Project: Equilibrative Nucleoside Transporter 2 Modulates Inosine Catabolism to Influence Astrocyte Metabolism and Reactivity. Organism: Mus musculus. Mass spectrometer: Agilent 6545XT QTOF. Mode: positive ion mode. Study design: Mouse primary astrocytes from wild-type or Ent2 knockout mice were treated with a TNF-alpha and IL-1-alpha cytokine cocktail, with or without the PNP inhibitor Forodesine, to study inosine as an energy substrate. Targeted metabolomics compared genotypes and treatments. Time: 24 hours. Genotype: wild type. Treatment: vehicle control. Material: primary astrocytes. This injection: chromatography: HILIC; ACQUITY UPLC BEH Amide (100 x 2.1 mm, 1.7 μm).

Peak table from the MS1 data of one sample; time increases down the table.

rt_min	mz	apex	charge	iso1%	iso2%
5.82	294.853	3.0e2	-	-	-
5.83	196.877	6.1e2	-	-	-
5.83	103.955	4.6e2	-	-	-
5.83	212.851	4.1e2	-	-	-
5.84	743.083	7.3e2	3	134	-
5.84	116.071	6.0e2	-	-	-
5.85	153.091	3.7e2	-	-	-
5.86	136.931	3.1e2	-	-	-
5.87	139.075	4.5e2	-	-	-
5.87	55.054	3.5e2	-	-	-
5.87	712.188	4.1e2	-	-	-
5.87	399.346	4.0e2	-	-	-
5.88	182.081	5.8e2	-	-	-
5.88	1052.948	4.7e2	-	-	-
5.88	1036.975	4.7e2	-	-	-
5.89	360.032	1.3e3	-	-	-
5.89	1014.994	1.3e3	-	-	-
5.89	322.076	9.5e2	-	-	-
5.89	344.057	6.5e2	-	-	-
5.89	304.065	5.9e2	-	-	-
5.90	84.045	4.9e2	-	-	-
5.91	82.998	3.7e2	-	-	-
5.91	154.085	3.1e2	-	-	-
5.92	258.110	1.0e3	-	-	-
5.92	85.065	2.9e2	-	-	-
5.92	567.938	1.2e3	-	-	-
5.92	547.957	4.1e2	-	-	-
5.93	583.912	7.5e2	-	-	-
5.93	551.964	5.3e2	-	-	-
5.94	121.101	4.8e2	-	-	-
5.94	248.096	3.1e2	-	-	-
5.96	139.050	3.7e2	-	-	-
5.96	130.159	3.1e2	-	-	-
5.97	123.054	3.6e2	-	-	-
5.97	124.076	3.3e2	-	-	-
5.97	100.076	3.7e2	-	-	-
5.98	109.076	5.1e2	-	-	-
5.98	109.101	5.1e2	-	-	-
5.98	155.070	3.4e2	-	-	-
5.98	107.086	3.3e2	-	-	-
5.98	437.302	2.8e2	-	-	-
5.99	132.076	4.5e2	-	-	-
5.99	109.051	3.8e2	-	-	-
5.99	135.044	2.6e2	-	-	-
5.99	183.101	2.5e2	-	-	-
6.00	111.080	6.7e2	-	-	-
6.00	251.982	3.5e2	-	-	-
6.00	165.054	3.4e2	-	-	-
6.01	137.096	3.8e2	-	-	-
6.02	438.116	8.7e2	-	-	-
6.02	487.291	3.4e2	-	-	-
6.02	153.138	3.1e2	-	-	-
6.02	123.117	3.0e2	-	-	-
6.02	223.976	6.0e2	-	-	-
6.03	481.986	5.5e2	-	-	-
6.03	466.011	4.3e2	-	-	-
6.03	345.129	2.5e2	-	-	-
6.04	734.864	1.2e3	2	56	-
6.04	152.057	5.8e2	-	-	-
6.05	735.113	1.0e3	-	-	-
6.05	734.612	7.0e2	-	-	-
6.05	979.146	6.0e2	3	207	-
6.05	212.851	4.4e2	-	-	-
6.06	121.064	3.1e2	-	-	-
6.07	130.159	4.0e2	-	-	-
6.07	437.097	2.4e2	-	-	-
6.07	180.904	4.9e2	-	-	-
6.07	123.055	3.0e2	-	-	-
6.08	174.896	5.8e2	-	-	-
6.08	160.901	5.3e2	-	-	-
6.08	125.071	3.5e2	-	-	-
6.09	110.071	1.0e3	-	-	-
6.09	196.877	6.8e2	-	-	-
6.09	127.075	3.8e2	-	-	-
6.09	71.049	3.0e2	-	-	-
6.10	146.165	1.3e3	-	-	-
6.10	131.129	6.4e2	-	-	-
6.10	98.060	5.8e2	-	-	-
6.10	203.223	3.9e2	-	-	-
6.11	114.103	1.1e3	-	-	-
6.11	112.087	6.7e2	-	-	-
6.11	111.044	3.3e2	-	-	-
6.11	157.108	3.3e2	-	-	-
6.12	133.098	5.9e2	-	-	-
6.12	115.086	5.2e2	-	-	-
6.12	429.239	3.0e2	-	-	-
6.12	556.136	6.4e2	-	-	-
6.13	114.066	3.5e2	-	-	-
6.13	427.377	2.7e2	-	-	-
6.14	98.984	9.6e2	-	-	-
6.14	522.929	5.5e2	-	-	-
6.14	115.076	5.2e2	-	-	-
6.14	810.134	4.5e2	-	-	-
6.15	669.076	5.7e2	-	-	-
6.15	128.070	4.7e2	-	-	-
6.17	744.080	1.2e3	-	-	-
6.17	935.970	9.5e2	2	87	-
6.17	307.082	8.0e2	-	-	-
6.17	130.049	6.7e2	-	-	-
6.17	624.315	6.0e2	3	71	-
6.17	123.116	2.7e2	-	-	-
6.17	484.115	5.8e2	-	-	-
6.18	673.093	7.9e2	-	-	-
6.18	657.120	4.8e2	-	-	-
6.18	689.068	3.5e2	-	-	-
6.19	84.045	8.3e2	-	-	-
6.19	446.134	3.3e2	-	-	-
6.19	359.123	3.3e2	-	-	-
6.20	155.070	3.0e2	-	-	-
6.21	375.097	8.7e2	-	-	-
6.21	123.055	4.2e2	-	-	-
6.21	429.239	3.8e2	-	-	-
6.21	139.075	3.1e2	-	-	-
6.22	127.074	4.2e2	-	-	-
6.22	586.252	3.2e2	-	-	-
6.22	125.095	3.9e2	-	-	-
6.23	144.113	5.7e2	-	-	-
6.23	90.935	5.6e2	-	-	-
6.23	99.044	5.5e2	-	-	-
6.23	124.086	3.7e2	-	-	-
6.24	123.116	2.8e2	-	-	-
6.25	103.955	1.5e3	-	-	-
6.26	125.071	4.2e2	-	-	-
6.27	218.859	3.6e2	-	-	-
6.27	463.316	3.2e2	-	-	-
6.27	152.070	2.7e2	-	-	-
6.27	82.065	6.9e2	-	-	-
6.27	165.054	3.4e2	-	-	-
6.28	196.877	6.4e2	-	-	-
6.28	105.953	5.4e2	-	-	-
6.30	212.851	4.4e2	-	-	-
6.32	109.064	4.3e2	-	-	-
6.32	153.091	3.3e2	-	-	-
6.32	437.097	2.8e2	-	-	-
6.32	124.086	2.8e2	-	-	-
6.33	437.302	3.4e2	-	-	-
6.34	505.971	5.1e2	-	-	-
6.34	129.102	3.3e2	-	-	-
6.35	521.944	5.0e2	-	-	-
6.35	153.138	3.9e2	-	-	-
6.35	543.927	3.4e2	-	-	-
6.36	629.242	6.5e2	-	-	-
6.37	73.085	3.0e2	-	-	-
6.37	125.071	3.0e2	-	-	-
6.37	123.116	2.5e2	-	-	-
6.38	107.086	2.6e2	-	-	-
6.39	155.069	3.1e2	-	-	-
6.40	180.904	4.8e2	-	-	-
6.40	137.064	3.0e2	-	-	-
6.41	130.159	3.8e2	-	-	-
6.42	301.151	7.6e2	-	-	-
6.42	130.141	4.8e2	-	-	-
6.42	165.054	2.9e2	-	-	-
6.44	359.123	3.6e2	-	-	-
6.45	85.065	4.6e2	-	-	-
6.45	84.045	3.6e2	-	-	-
6.46	437.097	4.1e2	-	-	-
6.46	102.091	3.0e2	-	-	-
6.47	545.976	1.2e3	-	-	-
6.47	561.951	1.1e3	-	-	-
6.47	413.212	6.6e2	-	-	-
6.47	583.931	5.3e2	-	-	-
6.47	67.055	2.9e2	-	-	-
6.47	246.155	7.0e2	-	-	-
6.47	79.054	4.0e2	-	-	-
6.47	112.076	3.8e2	-	-	-
6.47	155.069	2.9e2	-	-	-
6.48	463.316	3.5e2	-	-	-
6.48	129.101	3.4e2	-	-	-
6.48	567.959	3.2e2	-	-	-
6.48	251.981	2.6e2	-	-	-
6.50	128.070	3.3e2	-	-	-
6.51	139.075	4.2e2	-	-	-
6.51	152.070	3.1e2	-	-	-
6.52	182.080	5.6e2	-	-	-
6.52	437.302	2.9e2	-	-	-
6.52	218.859	4.4e2	-	-	-
6.52	427.376	2.7e2	-	-	-
6.53	113.045	4.6e2	-	-	-
6.53	250.986	2.5e2	-	-	-
6.54	320.217	3.8e2	-	-	-
6.55	111.080	5.6e2	-	-	-
6.56	140.056	4.0e2	-	-	-
6.56	147.169	3.5e2	-	-	-
6.60	112.061	3.7e2	-	-	-
6.61	165.054	3.6e2	-	-	-
6.62	137.097	3.0e2	-	-	-
6.63	484.275	1.5e3	1	31	-
6.63	171.149	1.3e3	-	-	-
6.63	100.075	7.5e2	-	-	-
6.63	180.997	2.7e2	-	-	-
6.66	240.170	5.5e2	-	-	-
6.66	142.142	3.1e2	-	-	-
6.67	124.077	3.9e2	-	-	-
6.67	90.935	3.2e2	-	-	-
6.67	153.091	3.4e2	-	-	-
6.67	250.986	2.6e2	-	-	-
6.68	125.071	3.7e2	-	-	-
6.68	112.062	2.8e2	-	-	-
6.69	159.168	6.6e2	-	-	-
6.70	115.123	1.3e3	-	-	-
6.70	143.154	2.6e2	-	-	-
6.72	203.222	1.4e3	-	-	-
6.72	110.096	7.0e2	-	-	-
6.72	129.102	5.7e2	-	-	-
6.72	429.238	3.0e2	-	-	-
6.72	172.181	2.7e2	-	-	-
6.73	176.875	5.2e2	-	-	-
6.73	125.095	3.0e2	-	-	-
6.73	437.301	2.7e2	-	-	-
6.74	124.077	4.2e2	-	-	-
6.77	139.075	3.3e2	-	-	-
6.77	111.080	4.7e2	-	-	-
6.77	122.096	2.7e2	-	-	-
6.79	198.196	7.8e2	-	-	-
6.79	55.054	5.3e2	-	-	-
6.79	142.142	3.0e2	-	-	-
6.80	160.901	1.2e3	-	-	-
6.80	137.097	3.4e2	-	-	-
6.81	130.159	4.3e2	-	-	-
6.82	146.107	4.2e2	-	-	-
6.82	250.986	2.8e2	-	-	-
6.83	172.181	2.7e2	-	-	-
6.84	434.260	3.8e2	-	-	-
6.85	152.070	2.8e2	-	-	-
6.86	183.109	3.6e2	-	-	-
6.87	128.070	3.0e2	-	-	-
6.87	437.096	3.4e2	-	-	-
6.88	139.075	3.3e2	-	-	-
6.88	182.080	2.6e2	-	-	-
6.88	101.108	2.6e2	-	-	-
6.90	109.064	3.6e2	-	-	-
6.90	132.076	3.3e2	-	-	-
6.91	116.106	9.4e2	-	-	-
6.92	130.141	5.4e2	-	-	-
6.92	325.159	5.4e2	-	-	-
6.92	111.044	2.7e2	-	-	-
6.92	250.986	2.8e2	-	-	-
6.93	113.115	3.7e2	-	-	-
6.93	125.071	3.3e2	-	-	-
6.93	112.076	3.2e2	-	-	-
6.94	143.154	4.2e2	-	-	-
6.95	528.249	3.9e2	-	-	-
6.95	79.054	3.7e2	-	-	-
6.96	100.075	1.4e3	-	-	-
6.96	129.101	2.9e2	-	-	-
6.99	117.102	1.2e3	-	-	-
6.99	103.086	6.2e2	-	-	-
6.99	153.091	3.8e2	-	-	-
6.99	132.076	3.0e2	-	-	-
7.00	128.070	3.1e2	-	-	-
7.01	187.143	6.4e2	-	-	-
7.01	725.001	3.3e2	3	166	-
7.01	463.316	2.7e2	-	-	-
7.01	143.154	3.7e2	-	-	-
7.01	107.086	2.9e2	-	-	-
7.02	231.189	8.9e2	-	-	-
7.04	142.142	3.7e2	-	-	-
7.04	790.155	3.6e2	-	-	-
7.05	202.179	5.8e2	-	-	-
7.05	139.050	4.7e2	-	-	-
7.05	250.986	3.1e2	-	-	-
7.06	79.054	4.2e2	-	-	-
7.08	199.132	2.6e2	-	-	-
7.10	251.982	2.9e2	-	-	-
7.10	111.044	2.2e2	-	-	-
7.11	789.974	3.9e2	-	-	-
7.11	230.131	4.4e2	-	-	-
7.11	137.097	3.7e2	-	-	-
7.12	790.157	4.6e2	-	-	-
7.12	291.183	4.4e2	-	-	-
7.12	179.128	2.6e2	-	-	-
7.13	96.080	6.0e2	-	-	-
7.14	152.070	3.2e2	-	-	-
7.14	180.998	2.6e2	-	-	-
7.15	147.169	4.2e2	-	-	-
7.15	139.075	3.3e2	-	-	-
7.16	216.226	1.3e3	-	-	-
7.16	263.170	6.6e2	-	-	-
7.16	113.115	2.5e2	-	-	-
7.17	125.071	3.2e2	-	-	-
7.17	790.250	3.1e2	-	-	-
7.18	847.256	5.6e2	3	98	-
7.18	1016.703	3.6e2	-	-	-
7.19	726.507	8.4e2	-	-	-
7.19	726.220	7.0e2	-	-	-
7.19	726.364	6.3e2	-	-	-
7.19	726.649	4.9e2	-	-	-
7.19	1016.503	3.8e2	-	-	-
7.19	726.794	3.3e2	-	-	-
7.20	244.147	7.3e2	-	-	-
7.20	158.118	4.8e2	-	-	-
7.20	128.126	3.0e2	-	-	-
7.21	847.088	3.4e2	3	121	-
7.21	281.048	2.5e2	-	-	-
7.21	239.113	6.0e2	-	-	-
7.21	155.069	3.2e2	-	-	-
7.22	165.054	2.8e2	-	-	-
7.23	142.031	7.6e2	-	-	-
7.24	122.096	2.5e2	-	-	-
7.25	153.091	3.4e2	-	-	-
7.26	90.935	2.9e2	-	-	-
7.28	152.070	3.5e2	-	-	-
7.29	196.877	2.8e2	-	-	-
7.31	129.101	3.7e2	-	-	-
7.31	180.997	3.5e2	-	-	-
7.31	153.138	3.8e2	-	-	-
7.31	128.070	3.4e2	-	-	-
7.31	123.055	2.7e2	-	-	-
7.31	172.181	2.5e2	-	-	-
7.32	437.096	3.5e2	-	-	-
7.33	155.069	3.8e2	-	-	-
7.33	111.044	2.6e2	-	-	-
7.34	107.086	3.3e2	-	-	-
7.34	100.075	3.0e2	-	-	-
7.34	99.099	2.9e2	-	-	-
7.36	228.225	1.3e3	-	-	-
7.36	194.117	8.7e2	-	-	-
7.38	79.054	3.3e2	-	-	-
7.39	218.185	2.9e2	-	-	-
7.40	232.165	3.9e2	-	-	-
7.40	124.076	3.8e2	-	-	-
7.41	104.071	1.1e3	-	-	-
7.43	988.110	8.7e2	-	-	-
7.43	705.940	7.9e2	-	-	-
7.44	706.082	1.2e3	-	-	-
7.44	99.081	1.1e3	-	-	-
7.44	617.948	9.5e2	-	-	-
7.44	988.312	8.0e2	-	-	-
7.44	823.427	7.2e2	3	141	-
7.44	617.822	6.8e2	-	-	-
7.44	618.199	6.7e2	-	-	-
7.44	705.796	4.6e2	-	-	-
7.45	706.226	1.1e3	-	-	-
7.45	618.073	9.1e2	-	-	-
7.45	823.594	8.5e2	3	83	-
7.45	706.369	7.1e2	-	-	-
7.45	988.510	5.8e2	-	-	-
7.45	706.513	4.7e2	-	-	-
7.45	100.075	3.2e2	-	-	-
7.46	128.125	2.6e2	-	-	-
7.46	55.054	3.5e2	-	-	-
7.46	250.986	3.1e2	-	-	-
7.47	122.081	1.5e3	-	-	-
7.47	544.244	3.0e2	-	-	-
7.48	153.138	3.0e2	-	-	-
7.48	142.142	2.8e2	-	-	-
7.50	299.207	4.5e2	-	-	-
7.50	218.185	3.7e2	-	-	-
7.52	130.159	4.6e2	-	-	-
7.52	139.075	4.3e2	-	-	-
7.52	250.986	3.3e2	-	-	-
7.53	153.091	3.5e2	-	-	-
7.54	137.096	3.0e2	-	-	-
7.55	152.070	3.4e2	-	-	-
7.55	129.101	3.1e2	-	-	-
7.56	55.054	3.0e2	-	-	-
7.57	235.060	3.9e2	-	-	-
7.58	746.926	5.6e2	-	-	-
7.59	841.082	1.4e3	2	54	-
7.59	840.916	1.1e3	3	113	-
7.59	1005.290	1.1e3	-	-	-
7.59	845.416	8.4e2	-	-	-
7.59	716.072	7.2e2	-	-	-
7.59	735.783	6.6e2	-	-	-
7.59	1009.096	6.0e2	-	-	-
7.59	838.080	5.5e2	3	106	-
7.59	845.251	5.3e2	3	128	-
7.59	1026.289	5.3e2	-	-	-
7.59	724.503	5.1e2	-	-	-
7.59	747.207	5.1e2	-	-	-
7.59	730.938	5.0e2	-	-	-
7.59	1034.491	4.3e2	-	-	-
7.59	739.643	4.3e2	-	-	-
7.59	1029.490	4.3e2	-	-	-
7.59	1009.495	4.2e2	-	-	-
7.59	623.815	4.0e2	-	-	-
7.59	735.640	3.8e2	-	-	-
7.59	624.567	3.8e2	-	-	-
7.59	1034.290	3.7e2	-	-	-
7.59	694.928	3.4e2	-	-	-
7.59	739.930	2.9e2	-	-	-
7.59	1034.090	2.8e2	-	-	-
7.60	720.930	1.5e3	-	-	-
7.60	1005.692	1.3e3	-	-	-
7.60	1005.492	1.1e3	-	-	-
7.60	721.360	1.1e3	-	-	-
7.60	715.787	1.1e3	-	-	-
7.60	1005.893	1.1e3	-	-	-
7.60	721.503	1.0e3	-	-	-
7.60	735.927	9.8e2	-	-	-
7.60	1029.892	9.7e2	-	-	-
7.60	1000.692	9.7e2	-	-	-
7.60	621.945	9.5e2	-	-	-
7.60	841.419	9.3e2	-	-	-
7.60	724.931	8.7e2	-	-	-
7.60	724.788	8.4e2	-	-	-
7.60	1014.096	7.7e2	-	-	-
7.60	715.929	7.6e2	-	-	-
7.60	1241.121	7.3e2	-	-	-
